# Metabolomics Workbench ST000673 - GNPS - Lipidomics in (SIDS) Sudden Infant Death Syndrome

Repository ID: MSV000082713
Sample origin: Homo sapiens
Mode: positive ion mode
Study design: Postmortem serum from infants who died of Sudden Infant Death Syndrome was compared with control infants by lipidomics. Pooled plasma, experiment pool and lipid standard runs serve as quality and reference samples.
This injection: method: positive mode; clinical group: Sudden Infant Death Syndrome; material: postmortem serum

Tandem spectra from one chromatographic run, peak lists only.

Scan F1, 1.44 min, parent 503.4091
Mass	abundance
486.3124	100
503.4037	28
485.2880	7
362.2777	6
400.2406	5
485.3978	3
257.1751	3
467.3825	3
258.1786	3
428.2720	2
171.1019	2

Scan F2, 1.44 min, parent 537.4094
Mass	abundance
537.4117	100
502.3963	44
520.4067	29
457.3493	18
466.3761	12
484.3827	9
519.3979	8
406.3031	4
496.3773	4
339.2506	3
405.3079	3
501.3923	3
404.3633	3
370.2838	3

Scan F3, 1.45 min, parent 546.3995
Mass	abundance
184.0732	100
529.3685	38
528.3428	10
403.2326	7
291.2309	7
247.2083	5
318.1850	4
317.1788	4
133.0858	3
124.9996	3
177.1101	3
165.0895	2
335.2587	2
209.1158	2

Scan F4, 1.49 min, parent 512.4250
Mass	abundance
495.4029	100
477.3930	58
327.2014	55
459.3832	40
441.3740	26
133.0868	12
431.3881	12
367.3567	9
417.3752	8
377.3419	7
89.0615	6
349.3457	6
395.3535	5
177.1127	5

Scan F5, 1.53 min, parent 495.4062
Mass	abundance
495.3997	100
478.2181	61
436.1705	61
477.3911	45
459.3819	36
229.0024	28
441.3724	23
183.0406	12
435.1676	11
431.3895	9
230.0046	8
417.3736	8
375.1761	6
380.1072	6

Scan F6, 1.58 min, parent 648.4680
Mass	abundance
613.4274	100
648.4647	90
527.3529	48
631.4370	28
357.2617	14
343.2462	13
441.2831	6
271.1904	5
257.1747	5
555.3859	4
315.2156	3
185.1179	2
329.2323	2
171.1008	2

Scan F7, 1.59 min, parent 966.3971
Mass	abundance
966.3945	100
638.1561	59
518.3204	21
594.1650	7
656.1667	6
519.3235	4
521.1398	3
520.3253	2
459.2469	1

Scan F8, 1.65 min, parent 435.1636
Mass	abundance
229.0010	100
183.0415	50
165.0315	46
375.1821	42
379.1083	40
117.0114	14
147.0190	11
394.1655	10
353.1964	7
84.0849	6
293.1659	5
82.9877	2
293.1792	2

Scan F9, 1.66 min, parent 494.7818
Mass	abundance
477.2230	100
478.2192	73
436.1790	72
228.9995	60
435.1582	56
435.1732	24
183.0450	13
88.1114	12
165.0335	11
184.0437	8
184.0743	8
117.0054	8
230.0056	7
453.1935	7

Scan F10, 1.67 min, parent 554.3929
Mass	abundance
496.3395	100
554.3902	15
184.0734	12
478.3295	8

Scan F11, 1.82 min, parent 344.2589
Mass	abundance
344.2616	100
327.0793	53
327.0067	11
303.2176	10
240.2665	9
327.2268	8
250.9993	7
298.2550	6
98.9849	5
174.9931	4
233.0364	4
309.2807	4
215.0271	4
152.0633	3

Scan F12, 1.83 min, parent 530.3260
Mass	abundance
513.3420	100
427.2705	10
257.1756	6
171.1019	4
389.3047	4
239.1647	2

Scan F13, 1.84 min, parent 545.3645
Mass	abundance
486.2679	100
485.2650	18
104.1080	10
340.2936	6
146.9820	5
105.1112	3

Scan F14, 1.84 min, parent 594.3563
Mass	abundance
594.3535	100
535.2761	30
559.4688	15
541.4611	3
104.1081	3
184.0746	3
576.4713	2
577.4744	2
497.0907	2
534.3426	2
146.9796	1
389.3053	1
411.2901	1
277.2162	1

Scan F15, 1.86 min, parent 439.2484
Mass	abundance
319.1948	100
439.2452	30
379.2172	18
263.1300	2
207.1033	2
320.1993	2
135.0804	2

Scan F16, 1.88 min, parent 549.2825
Mass	abundance
549.2859	100
532.2773	24
59.0634	12
437.1930	12
184.0724	8
119.0853	5
531.4385	3
531.3683	3
489.3270	2
435.1653	2
120.0898	2
508.3130	2
263.1288	2
264.1347	2

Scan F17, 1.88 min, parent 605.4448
Mass	abundance
325.2118	100
605.4391	40

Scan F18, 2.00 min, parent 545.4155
Mass	abundance
545.4149	100
486.2661	17
485.2633	3
527.4022	2
340.2931	1
485.1134	1
104.1069	1
485.2883	1
146.9825	1
184.0711	1

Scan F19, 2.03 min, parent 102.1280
Mass	abundance
102.1294	100
60.0484	73
60.0846	15
58.0692	9
74.0999	7
72.0829	2

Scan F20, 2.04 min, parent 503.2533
Mass	abundance
503.2561	100
444.2573	70
447.1949	51
313.1188	35
227.0486	8
467.3960	7
171.1138	7
257.0579	7
382.1913	6
369.1885	5
104.1084	5
283.1093	4
443.2456	4
443.2703	4

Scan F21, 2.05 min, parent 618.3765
Mass	abundance
618.3751	100
88.1138	31
531.2742	7
559.1696	4
119.0855	2
88.0769	2
397.2009	1
263.1287	1
616.4011	1
411.1757	1
533.3401	1

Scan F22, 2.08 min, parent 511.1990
Mass	abundance
184.0729	100
493.3473	58
511.1953	32
185.0762	29
104.1079	21
455.1359	14
328.2931	7
125.0001	7
105.1116	6
86.0978	4
434.2748	3
258.1096	3

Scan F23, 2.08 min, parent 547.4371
Mass	abundance
547.4294	100
59.0631	20
433.3309	15
529.4158	11
487.3055	10
415.3134	9
529.4362	8
511.4115	8
397.3046	7
531.2716	3
313.2500	3
493.4112	2
263.1328	2
291.2262	2

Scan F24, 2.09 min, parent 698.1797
Mass	abundance
638.1569	100
698.1787	54
594.1675	17
521.1395	14
656.1664	10
531.2699	2
498.1467	2

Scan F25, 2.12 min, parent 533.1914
Mass	abundance
382.1829	100
533.1913	56
474.2663	36
231.1736	31
161.0953	13
473.2616	6
175.1110	6
119.0855	3
104.1079	3
328.2916	2

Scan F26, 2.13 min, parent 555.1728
Mass	abundance
555.1721	100
404.1642	24

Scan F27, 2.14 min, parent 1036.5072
Mass	abundance
531.2732	100
1036.5104	45
548.2993	44
506.3596	35
397.2004	7
504.3400	3
411.1804	3
119.0846	3
532.3345	2

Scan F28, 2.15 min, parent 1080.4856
Mass	abundance
531.2722	100
532.2767	70
533.2777	42
548.2961	39
1080.4910	33
549.3023	26
550.3073	16
397.1982	7
119.0863	5
398.2021	5
411.1808	4
617.1720	4
616.1787	4
263.1296	3

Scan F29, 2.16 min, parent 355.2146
Mass	abundance
295.1939	100
355.2148	13
313.2048	4

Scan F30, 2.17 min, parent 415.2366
Mass	abundance
295.1944	100
355.2144	25
313.2071	4

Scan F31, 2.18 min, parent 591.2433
Mass	abundance
591.2443	100
59.0631	23
339.2505	7
574.4538	4
532.2816	3
531.3412	3
531.1271	2
533.3358	2
589.4268	2
573.4590	1
573.3922	1
531.1668	1
474.2612	1
556.4315	1

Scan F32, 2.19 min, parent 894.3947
Mass	abundance
894.3969	100
638.1579	87
594.1682	14
656.1696	10
521.1400	6

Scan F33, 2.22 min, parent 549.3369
Mass	abundance
532.2770	100
549.3325	60
119.0864	23
120.0896	9
398.2064	7
263.1273	5
264.1326	5
133.0651	5
489.3252	5
412.1825	4
397.2014	2

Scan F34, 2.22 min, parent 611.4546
Mass	abundance
295.1942	100
551.4335	99
576.4703	30
594.4794	25
355.2150	10
558.4598	10
313.2038	5
404.3601	3
279.2325	3
280.2409	3
524.3705	2
540.4508	2

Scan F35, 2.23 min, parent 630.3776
Mass	abundance
630.3771	100
531.2753	17
100.1132	5
119.0862	5
417.2663	3
263.1279	3
416.2553	3
397.2012	3
411.1797	2
589.3939	2
133.0650	1
415.2504	1
570.4039	1
613.4785	1

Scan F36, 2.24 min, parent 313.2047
Mass	abundance
295.1946	100
149.0232	53
91.0554	44
205.0864	16
296.2135	3
121.0281	2

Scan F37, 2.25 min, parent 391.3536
Mass	abundance
149.0232	100
391.3551	97
167.0324	14
279.1576	10
59.0649	9
57.0721	4
261.1514	3
121.0284	3
247.2076	3
177.1313	3
71.0876	3
95.0880	3
373.3364	2
251.2071	2

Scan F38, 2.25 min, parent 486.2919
Mass	abundance
486.2928	100
443.2540	77
429.0862	31
445.1183	23
425.2423	8
355.2823	7
469.3896	5
363.2832	5
451.3813	5
176.9911	4
389.0576	4
433.3695	4
88.1168	2
469.2757	2

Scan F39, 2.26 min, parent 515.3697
Mass	abundance
515.3652	100
265.1766	20
247.1646	13
273.1814	10
411.1754	4
291.1892	4
434.4110	4
498.4191	3
462.3952	2
455.1741	2
444.3901	2
199.1658	1
450.3457	1
480.4176	1

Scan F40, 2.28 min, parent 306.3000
Mass	abundance
107.0718	100
289.2756	76
306.3018	44
89.0612	34
57.0727	5
264.1352	4
219.1751	3

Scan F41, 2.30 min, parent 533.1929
Mass	abundance
382.1821	100
533.1913	68
231.1738	29
474.2660	11
161.0956	11
477.1838	11
119.0867	10
460.3261	8
237.1646	6
175.1103	5
413.2056	5
120.0913	4
317.1787	3
377.0901	3

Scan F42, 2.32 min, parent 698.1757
Mass	abundance
638.1579	100
698.1755	58
594.1675	20
521.1403	16
656.1639	10

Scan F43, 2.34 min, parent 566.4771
Mass	abundance
531.4386	100
549.4471	62
465.3231	20
513.4311	18
495.4160	15
455.1311	7
508.3752	6
435.3472	5
391.3536	4
405.3680	4
485.4319	3
407.3123	3
549.1714	3
383.2886	3

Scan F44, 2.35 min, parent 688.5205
Mass	abundance
653.4614	100
483.3653	75
397.2217	66
415.2290	57
227.1294	33
671.4691	31
628.4496	15
503.3013	11
629.3375	10
171.1002	9
587.4847	9
626.4620	6
184.0733	6
305.2324	5

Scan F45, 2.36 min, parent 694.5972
Mass	abundance
634.4414	100
694.5943	30
579.5361	26
633.4342	6
100.1128	4
506.3504	2
656.4348	2

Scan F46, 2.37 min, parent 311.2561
Mass	abundance
311.2534	100
294.1275	4
276.1989	4
234.1847	3
294.1674	2
294.1965	2
294.2425	2
293.2362	2
221.1033	1
194.1599	1
294.1783	1
293.2809	1
220.1358	1
191.1830	1

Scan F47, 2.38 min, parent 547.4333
Mass	abundance
488.2822	100
487.2792	18
547.4262	11
342.3076	8
104.1078	8
146.9820	5
529.4260	3
341.3047	2
105.1114	2

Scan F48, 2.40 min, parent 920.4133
Mass	abundance
920.4113	100
638.1566	78
594.1660	11
656.1675	8
521.1393	5

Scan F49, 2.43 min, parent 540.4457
Mass	abundance
540.4457	100
327.2010	45
523.4286	24
505.4232	20
133.0858	11
177.1123	5
89.0613	5
487.4154	5
469.4039	4
283.1762	2
221.1370	2
239.1469	1
459.4196	1
309.1948	1

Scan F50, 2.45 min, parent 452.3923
Mass	abundance
452.3919	100
239.1489	82
435.3669	37
133.0860	17
89.0610	10
177.1125	5
280.2998	4
195.1218	2
298.3100	2
151.0952	2

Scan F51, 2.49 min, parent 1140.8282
Mass	abundance
546.3519	100
1140.8378	59
487.2761	6

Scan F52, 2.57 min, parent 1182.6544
Mass	abundance
546.3524	100
1182.6517	55
545.4184	12
546.4185	9
487.2773	7

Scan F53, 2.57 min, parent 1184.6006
Mass	abundance
531.2737	100
1184.5963	45
548.3000	16
397.2009	5
637.3057	4
119.0858	3
411.1817	3

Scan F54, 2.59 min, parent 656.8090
Mass	abundance
639.3094	100
637.3027	68
640.3123	38
583.2474	35
581.2387	27
656.8060	22
616.1743	18
584.2496	10
582.2438	10
654.3329	9
527.1839	8
638.3065	7
525.1815	6
526.1823	4

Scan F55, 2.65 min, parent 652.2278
Mass	abundance
635.2861	100
184.0750	6
644.3074	5
637.3027	5
616.1521	4
579.2508	2
592.4085	2
635.3379	2

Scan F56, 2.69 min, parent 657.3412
Mass	abundance
616.1749	100
640.3115	94
657.3373	27
584.2473	26
583.2466	7
528.1889	4
639.3058	4
527.1888	4
637.3051	3
638.3052	3
582.2464	3
581.2372	2

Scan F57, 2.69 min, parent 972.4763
Mass	abundance
616.1802	100
637.3012	80
972.4662	56
633.1730	19
654.3287	12
442.3920	11
554.2615	11
546.3517	11
617.1832	10
531.2742	10
553.2497	9
335.1196	9
640.1675	6
553.2783	5

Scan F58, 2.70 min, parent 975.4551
Mass	abundance
553.2470	100
619.1852	82
975.4575	74
618.1811	59
454.3915	50
249.1680	50
133.0822	36
619.4644	35
617.1822	35
581.2416	34
525.3932	32
972.5559	29
834.5965	27
145.1240	11

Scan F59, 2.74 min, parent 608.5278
Mass	abundance
608.5218	100
591.4640	65
573.4873	39
88.1136	24
573.4600	20
184.0726	12
548.3594	9
555.4402	9
591.3422	7
277.2167	6
545.4504	5
279.2391	5
419.3530	5
555.4734	5

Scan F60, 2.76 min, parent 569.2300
Mass	abundance
569.2278	100
534.4560	22
552.4724	15
516.4480	8
498.4330	3
533.4177	2
418.3762	2
533.4666	1
279.2327	1
509.2285	1
319.2268	1
421.1780	1
434.3678	1
416.3616	1
